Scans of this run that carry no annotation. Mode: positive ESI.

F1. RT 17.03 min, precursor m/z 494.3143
64.9771 <1034>,
80.9477 <629>,
82.9438 <730>,
88.0219 <459>,
101.0576 <248>,
223.0745 <392>,
232.8949 <451>,
244.9396 <452>,
254.8046 <348>,
258.1359 <314>,
323.9894 <674>,
360.8671 <457>,
406.1896 <276>,
425.9522 <348>,
436.3182 <601>,
437.1989 <259>,
438.2094 <271>,
441.2471 <367>,
449.2755 <325>,
450.2528 <1012>,
461.2431 <400>,
494.3152 <9999>

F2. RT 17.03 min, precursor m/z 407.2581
90.9740 <2694>,
123.0425 <1843>,
160.0420 <8772>,
162.9016 <5582>,
177.0255 <5709>,
193.0816 <7084>,
225.1037 <1945>,
245.1127 <2818>,
256.0644 <9999>,
275.1541 <1783>,
294.2001 <4614>,
301.8575 <3714>,
305.2233 <1893>,
307.2422 <5551>,
321.1662 <5358>,
334.2086 <2033>,
341.1235 <3471>,
363.2150 <2291>,
377.1872 <4441>,
377.2283 <9379>,
378.2259 <4038>,
390.0779 <2074>

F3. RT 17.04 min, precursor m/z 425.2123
75.0451 <2654>,
83.0866 <9999>,
90.9781 <5693>,
101.0552 <2566>,
133.0835 <1861>,
136.1099 <2788>,
158.9598 <2553>,
159.0205 <556>,
162.0634 <5932>,
193.1891 <809>,
220.9361 <1495>,
233.1102 <5595>,
282.1263 <3178>,
290.9067 <677>,
294.0038 <846>,
295.8845 <1329>,
296.1939 <847>,
299.0428 <3823>,
305.0932 <1709>,
363.0868 <2392>,
407.2138 <1412>,
425.2096 <2142>

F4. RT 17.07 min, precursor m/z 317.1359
64.9766 <973>,
67.0158 <2588>,
70.0625 <4243>,
70.0786 <603>,
70.0989 <396>,
88.0744 <932>,
114.0999 <3698>,
114.1376 <325>,
116.0923 <726>,
123.0424 <2286>,
180.0790 <344>,
188.1629 <513>,
256.2626 <9999>,
259.0891 <540>,
274.3124 <435>,
284.8752 <1756>,
285.1677 <2915>,
287.1261 <1841>,
317.1326 <5327>

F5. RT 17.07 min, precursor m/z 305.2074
85.0635 <636>,
87.0427 <1645>,
99.0426 <1332>,
107.9657 <1623>,
158.8852 <405>,
161.0704 <356>,
161.0970 <687>,
193.0462 <1262>,
217.0715 <463>,
219.0120 <357>,
240.0047 <1560>,
275.1561 <653>,
305.2065 <9999>

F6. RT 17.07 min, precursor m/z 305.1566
75.0627 <902>,
75.0989 <105>,
80.9465 <605>,
123.0410 <1557>,
131.0843 <183>,
144.8388 <121>,
149.0977 <766>,
149.1318 <551>,
152.0381 <598>,
206.1119 <304>,
206.1358 <53>,
231.9765 <79>,
235.8239 <145>,
248.8795 <469>,
249.1434 <594>,
252.1265 <195>,
262.0707 <165>,
263.2076 <424>,
275.1574 <319>,
305.1562 <9999>

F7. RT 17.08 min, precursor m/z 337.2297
80.9472 <1891>,
81.0685 <1091>,
114.1027 <887>,
126.0554 <2149>,
136.0494 <2556>,
144.0904 <592>,
153.1256 <5522>,
164.0755 <1548>,
209.1172 <3357>,
224.1292 <2440>,
237.1055 <1742>,
251.9417 <2571>,
254.1185 <1523>,
255.9942 <1180>,
263.1515 <1115>,
266.1226 <717>,
305.2054 <9999>,
306.0968 <834>,
306.2114 <5292>,
307.2134 <1274>,
307.8356 <904>,
337.2338 <9906>

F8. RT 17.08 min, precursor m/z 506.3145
158.9606 <261>,
191.0262 <507>,
224.0504 <126>,
227.1222 <373>,
244.9596 <183>,
288.9186 <755>,
304.8911 <355>,
318.1366 <132>,
322.7831 <183>,
323.8899 <371>,
357.1903 <475>,
358.1693 <214>,
369.1971 <751>,
374.8555 <145>,
424.1659 <434>,
441.8006 <341>,
444.1640 <189>,
471.9207 <222>,
472.7831 <256>,
476.3019 <414>,
497.0500 <124>,
506.3140 <9999>

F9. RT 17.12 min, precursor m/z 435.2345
80.9471 <3786>,
115.0750 <3994>,
122.0962 <1638>,
123.0404 <2915>,
167.1049 <1872>,
214.0825 <2060>,
238.0636 <4018>,
243.8633 <2822>,
278.0661 <1975>,
299.1209 <2185>,
323.1830 <4958>,
333.2681 <1427>,
344.8057 <1578>,
357.7083 <1582>,
360.1683 <1694>,
380.3304 <2737>,
401.1227 <1442>,
403.2396 <2910>,
404.2539 <2734>,
405.2589 <2622>,
416.9147 <1273>,
435.2387 <9999>

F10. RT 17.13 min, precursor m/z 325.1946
86.0941 <1793>,
89.0590 <746>,
98.9839 <9999>,
109.0615 <1322>,
110.0714 <2954>,
118.8985 <966>,
130.9807 <512>,
151.0715 <1202>,
173.0221 <1714>,
181.0616 <1380>,
192.1008 <884>,
197.0773 <1130>,
210.0074 <442>,
217.8590 <1523>,
248.2399 <439>,
253.1591 <1016>,
256.2224 <482>,
266.1398 <920>,
266.9812 <1224>,
293.1698 <2473>,
307.1819 <671>,
309.0974 <1167>

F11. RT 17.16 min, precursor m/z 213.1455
81.0681 <3261>,
84.9576 <5107>,
84.9962 <367>,
97.9440 <9999>,
119.0842 <2138>,
119.1028 <434>,
140.9140 <2234>,
142.1567 <2406>,
145.0099 <4699>,
145.0413 <434>,
183.0970 <2602>,
198.1163 <2768>

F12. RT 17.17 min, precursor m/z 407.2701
123.0419 <1171>,
141.9750 <1468>,
154.0859 <2152>,
158.9505 <572>,
158.9661 <737>,
193.0841 <969>,
203.1026 <587>,
209.1795 <507>,
216.1226 <625>,
249.1683 <777>,
292.1651 <1072>,
293.1348 <1784>,
333.0089 <1100>,
348.1863 <646>,
351.1826 <1175>,
360.2112 <1104>,
360.2493 <702>,
367.1339 <947>,
380.2344 <732>,
389.2655 <890>,
391.2468 <1388>,
407.2754 <9999>

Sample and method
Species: Homo sapiens
Acquired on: 6540 Q-TOF LC/MS
Study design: Human MAIT cells from healthy donors were stimulated for 16 h with cytokines (IL-12/IL-18), anti-CD3/CD28 antibodies or both, and compared with unstimulated cells. The study asks how TCR-dependent and TCR-independent stimulation change the intracellular metabolome.
Time: 16 h
Treatment: IL-12/IL-18 plus anti-CD3/CD28
Material: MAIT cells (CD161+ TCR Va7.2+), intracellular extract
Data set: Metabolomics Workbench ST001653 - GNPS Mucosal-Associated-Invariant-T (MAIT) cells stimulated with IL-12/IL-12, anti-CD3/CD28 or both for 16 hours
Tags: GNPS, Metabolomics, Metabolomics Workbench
